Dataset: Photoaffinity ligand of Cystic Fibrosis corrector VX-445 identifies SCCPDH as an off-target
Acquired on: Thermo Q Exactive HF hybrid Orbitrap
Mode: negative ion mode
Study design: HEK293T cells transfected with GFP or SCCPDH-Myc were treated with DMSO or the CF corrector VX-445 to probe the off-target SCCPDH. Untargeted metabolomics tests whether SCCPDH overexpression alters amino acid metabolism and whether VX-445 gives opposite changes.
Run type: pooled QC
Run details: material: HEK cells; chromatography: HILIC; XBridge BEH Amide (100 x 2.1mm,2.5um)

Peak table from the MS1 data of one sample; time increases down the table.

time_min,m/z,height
15.49,146.938,4.7e4
15.50,121.040,3.4e4
15.51,112.985,2.3e5
15.52,134.047,7.2e4
15.52,107.025,5.3e4
15.52,91.030,3.1e4
15.52,158.978,3.1e4
15.53,132.867,9.8e4
15.54,106.041,8.0e4
15.54,95.025,3.9e4
15.54,78.959,1.1e5
15.55,174.956,2.2e5
15.56,146.938,4.8e4
15.57,89.024,2.0e5
15.57,116.928,9.3e4
15.57,90.010,6.1e4
15.58,112.985,2.3e5
15.58,106.041,7.4e4
15.58,174.956,2.3e5
15.58,91.030,3.1e4
15.58,134.047,7.4e4
15.59,107.025,5.8e4
15.60,146.965,5.8e4
15.61,174.956,2.3e5
15.61,116.928,9.7e4
15.62,89.024,2.0e5
15.62,146.938,4.6e4
15.63,190.928,7.4e4
15.63,78.959,1.1e5
15.63,116.928,7.1e4
15.63,91.030,3.3e4
15.65,146.938,4.5e4
15.66,132.867,1.0e5
15.66,90.010,6.1e4
15.66,109.040,4.8e4
15.66,121.040,3.7e4
15.66,112.985,2.3e5
15.66,191.019,1.2e5
15.67,146.965,5.6e4
15.68,190.928,7.4e4
